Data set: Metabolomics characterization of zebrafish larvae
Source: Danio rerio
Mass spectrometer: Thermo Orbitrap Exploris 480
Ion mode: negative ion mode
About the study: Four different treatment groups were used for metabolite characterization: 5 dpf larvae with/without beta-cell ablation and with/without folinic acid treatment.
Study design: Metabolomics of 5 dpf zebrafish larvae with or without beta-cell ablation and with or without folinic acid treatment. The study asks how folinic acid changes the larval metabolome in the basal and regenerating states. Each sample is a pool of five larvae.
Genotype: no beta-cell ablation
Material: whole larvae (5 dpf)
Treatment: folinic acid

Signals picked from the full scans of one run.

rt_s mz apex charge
455 256.902 1.0e5 -
455 334.436 9.9e4 -
455 240.485 7.1e4 -
455 187.010 5.8e4 -
455 341.076 4.8e5 -
455 486.221 1.7e5 1
455 885.904 1.4e5 -
455 252.924 1.2e5 -
455 303.095 7.4e4 -
455 122.970 6.4e4 -
456 116.047 1.9e5 -
456 301.484 8.3e4 -
457 513.315 8.1e4 -
457 195.114 7.5e4 -
457 278.983 5.6e4 -
457 111.009 5.2e5 -
457 102.056 4.2e5 -
457 537.002 2.6e5 -
457 810.309 1.9e5 2
457 289.116 1.9e5 -
457 457.036 1.3e5 -
457 809.808 1.0e5 -
457 226.128 9.3e4 -
457 175.025 6.1e4 -
458 196.036 3.9e5 -
458 442.017 3.6e5 1
458 216.028 3.0e5 -
458 173.009 2.4e5 -
458 397.115 1.7e5 -
458 117.046 1.3e5 -
458 217.989 1.2e5 -
458 381.042 1.1e5 -
458 452.049 9.6e4 -
458 271.473 9.3e4 -
458 532.158 6.9e4 -
458 281.031 6.4e4 -
458 195.033 5.9e4 -
458 238.010 5.6e4 -
459 123.061 4.8e5 -
459 331.128 4.5e5 -
459 894.346 4.4e5 2
459 77.029 3.3e5 -
459 375.153 1.8e5 -
459 102.020 1.6e5 -
459 170.013 1.1e5 -
459 232.014 7.9e4 -
459 156.028 7.6e4 -
459 180.095 3.7e5 -
459 439.097 3.6e5 1
459 280.088 1.4e5 -
459 179.092 6.2e4 -
460 127.051 6.2e5 -
460 189.088 3.6e5 1
460 181.107 2.6e5 -
460 893.342 1.3e5 2
460 294.077 8.6e4 -
460 457.132 6.1e4 -
461 518.143 5.2e5 1
461 402.165 4.6e5 1
461 164.039 2.8e5 -
461 365.134 2.3e5 -
461 175.072 1.5e5 -
461 452.121 1.2e5 -
461 505.118 1.2e5 -
461 389.168 1.1e5 -
461 364.131 7.0e4 -
461 128.035 4.4e5 1
461 401.130 3.4e5 1
461 439.084 3.1e5 -
461 487.178 3.0e5 1
461 250.050 1.9e5 -
461 387.115 1.4e5 -
461 384.115 1.2e5 -
461 257.091 1.1e5 -
461 517.140 1.0e5 -
461 280.995 9.1e4 -
461 213.049 6.5e4 -
461 895.850 6.1e4 -
461 441.092 6.0e4 -
462 286.081 2.1e5 -
462 125.036 1.8e5 -
462 134.062 1.6e5 -
462 98.025 7.1e4 -
462 151.076 6.3e4 -
462 303.051 5.6e4 -
463 291.131 4.6e5 1
463 438.105 3.8e5 -
463 109.041 3.5e5 -
463 151.069 3.1e5 -
463 313.113 1.9e5 -
463 265.021 1.7e5 -
463 408.206 1.5e5 -
463 437.102 8.0e4 -
463 643.089 7.9e4 -
463 336.510 6.2e4 -
463 403.195 5.7e4 -
463 146.059 2.2e5 -
463 220.062 1.5e5 -
463 329.087 1.1e5 -
463 182.059 1.0e5 -
